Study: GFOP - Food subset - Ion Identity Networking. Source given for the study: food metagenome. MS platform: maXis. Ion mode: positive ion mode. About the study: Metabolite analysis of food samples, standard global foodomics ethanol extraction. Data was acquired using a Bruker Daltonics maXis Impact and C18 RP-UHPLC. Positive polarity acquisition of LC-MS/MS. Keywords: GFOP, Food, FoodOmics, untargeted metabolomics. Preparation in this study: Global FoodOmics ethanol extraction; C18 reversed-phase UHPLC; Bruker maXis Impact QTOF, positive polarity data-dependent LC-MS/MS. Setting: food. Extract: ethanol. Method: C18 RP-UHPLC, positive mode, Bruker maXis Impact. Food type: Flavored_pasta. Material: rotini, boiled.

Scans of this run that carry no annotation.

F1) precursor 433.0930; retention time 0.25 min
low abundance:
204.058; 267.045; 367.111
less abundant:
185.042; 366.110
abundant:
203.053; 365.106

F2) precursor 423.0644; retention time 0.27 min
low abundance:
204.057; 367.110
less abundant:
185.042; 366.109
abundant:
203.052; 365.106

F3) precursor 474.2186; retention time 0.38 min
low abundance:
87.099; 137.046; 159.028
less abundant:
86.097; 133.105
abundant:
132.102

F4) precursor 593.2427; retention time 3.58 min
low abundance:
104.103; 305.107; 329.060; 347.092; 432.192
less abundant:
431.190
abundant:
593.241

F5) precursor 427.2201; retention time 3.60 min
low abundance:
125.000; 185.079; 244.153; 409.200
less abundant:
104.106; 427.220
abundant:
184.073

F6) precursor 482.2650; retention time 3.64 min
less abundant:
184.075; 202.001
abundant:
146.982; 482.268

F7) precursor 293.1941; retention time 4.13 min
low abundance:
84.082; 138.126; 139.044; 156.138; 157.057; 171.069; 175.065; 176.060; 189.082; 193.076; 220.134; 232.109; 239.104; 252.115; 275.129
less abundant:
72.081; 193.121; 194.086; 202.127; 207.091; 231.111; 249.121; 257.118
abundant:
212.097; 230.108; 248.118

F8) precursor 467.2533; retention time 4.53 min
low abundance:
104.103
less abundant:
125.001; 467.258
abundant:
184.074

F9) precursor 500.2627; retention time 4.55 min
low abundance:
124.998; 185.076; 222.090; 224.107; 258.111; 294.113; 299.112; 313.124; 327.144; 354.170; 369.192; 424.241; 434.232; 451.230; 452.243; 467.265
less abundant:
104.107; 256.095; 312.121; 326.137; 368.186; 423.238; 466.257
abundant:
184.074

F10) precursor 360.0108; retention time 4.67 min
low abundance:
135.050; 146.031; 166.053
less abundant:
117.035; 149.060; 178.058
abundant:
145.029; 177.056

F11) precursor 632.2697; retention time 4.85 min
less abundant:
113.059; 237.029; 261.026; 381.071; 397.185; 397.693; 398.659; 469.713; 472.190; 513.722; 543.237; 551.241
abundant:
85.028; 129.056; 145.050; 147.063; 253.196; 263.061; 279.041; 326.138; 398.160; 423.082; 469.209; 471.186; 471.692; 513.220; 542.239; 542.739

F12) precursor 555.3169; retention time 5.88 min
low abundance:
86.096; 104.108; 124.999; 185.076; 210.091; 312.123; 373.232; 465.245; 497.227; 501.258; 518.325; 534.321
less abundant:
464.242; 555.317
abundant:
184.074

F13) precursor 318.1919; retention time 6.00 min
low abundance:
139.071; 210.152
abundant:
113.060; 209.151

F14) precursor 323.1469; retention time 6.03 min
low abundance:
127.072; 139.072; 251.122
less abundant:
210.153; 321.277; 323.146
abundant:
209.151

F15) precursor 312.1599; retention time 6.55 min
low abundance:
103.054; 105.035; 135.044; 138.091; 142.072; 149.016; 149.061; 151.105; 159.040; 164.107; 187.074; 198.060; 312.162
less abundant:
112.075; 131.048; 161.058; 170.069; 197.060; 199.076; 228.076
abundant:
141.069; 169.065; 227.070

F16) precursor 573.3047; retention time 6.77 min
low abundance:
104.105; 109.101; 173.022; 185.077; 239.238; 256.094; 261.037; 299.115; 312.119; 315.282; 335.076; 412.210
less abundant:
155.009; 184.074; 314.278
abundant:
313.274

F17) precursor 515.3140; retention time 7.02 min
low abundance:
86.096; 105.111; 184.073; 314.279; 415.223; 449.199; 478.260; 479.333; 485.777; 486.277; 515.313
less abundant:
146.982; 313.274; 460.251; 478.330
abundant:
104.107; 459.249

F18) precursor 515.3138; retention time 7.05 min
low abundance:
86.096; 105.109; 314.277; 478.260; 478.325; 515.316
less abundant:
146.982; 184.075; 313.275; 460.252
abundant:
104.106; 459.248

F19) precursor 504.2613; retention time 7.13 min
low abundance:
85.100; 95.082; 98.983; 120.965; 155.012; 196.009; 228.982; 239.237; 326.955; 339.222; 340.300; 353.264; 364.969; 379.280; 415.222; 433.235; 441.235; 475.214; 489.257; 502.294
less abundant:
176.992; 269.039; 314.278; 339.292; 460.254
abundant:
195.004; 313.274; 459.249

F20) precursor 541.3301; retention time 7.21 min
low abundance:
86.096; 146.982; 184.073; 337.208; 339.293; 504.349; 541.326
less abundant:
104.107; 486.269
abundant:
485.264; 539.320

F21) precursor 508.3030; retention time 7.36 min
low abundance:
95.083; 97.101; 104.108; 121.103; 135.116; 247.244; 265.254; 308.296; 309.297; 313.277; 339.279; 367.218; 369.290
less abundant:
184.074; 368.288
abundant:
367.285

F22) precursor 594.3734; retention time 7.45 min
low abundance:
256.297; 356.272
less abundant:
186.147; 591.408; 592.403
abundant:
184.074

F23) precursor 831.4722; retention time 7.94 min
low abundance:
95.085; 184.075; 229.145; 230.147; 313.274; 314.274; 315.278; 347.094; 424.220; 424.723; 425.225; 467.363; 468.377; 469.384; 575.229; 576.236; 577.247; 659.367; 660.370; 669.425; 829.038
abundant:
831.471

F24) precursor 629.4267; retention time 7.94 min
low abundance:
95.084; 123.117; 127.038; 129.054; 300.152; 587.329
less abundant:
109.099; 125.094; 155.109; 173.120; 229.139; 239.237; 299.145; 314.277; 374.186; 468.376; 489.353; 611.419; 612.416
abundant:
313.274; 373.185; 467.373

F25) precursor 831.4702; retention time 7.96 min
low abundance:
184.072; 185.079; 229.143; 230.146; 231.153; 296.101; 313.274; 314.281; 424.220; 424.720; 467.364; 468.375; 507.401; 575.231; 576.242; 659.360; 660.366; 669.419; 828.464; 829.027
abundant:
831.471

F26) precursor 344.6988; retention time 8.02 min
low abundance:
86.099; 125.000; 181.016; 199.066; 219.089; 230.082; 248.089; 331.214
less abundant:
163.014; 184.074; 211.065; 217.077
abundant:
229.076; 247.086

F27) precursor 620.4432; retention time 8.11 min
low abundance:
184.074; 229.145; 248.978; 287.947; 289.943; 291.934; 309.952; 313.275; 331.954; 333.953; 351.962; 353.957; 373.966; 391.976; 457.981; 478.988; 559.013; 602.026
less abundant:
393.972; 413.977; 415.973; 455.989; 475.995; 477.990; 541.006; 558.018
abundant:
540.007; 620.444

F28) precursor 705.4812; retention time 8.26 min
low abundance:
86.097; 146.981; 185.074; 520.367; 644.361; 702.433; 703.438
less abundant:
519.363; 643.357; 705.481
abundant:
184.074

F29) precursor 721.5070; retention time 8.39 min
low abundance:
133.089; 184.073; 577.519; 578.527
abundant:
721.508

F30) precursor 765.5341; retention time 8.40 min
low abundance:
86.096; 185.077; 186.079; 341.303; 627.534; 628.527; 762.595; 763.608
abundant:
184.073; 765.534
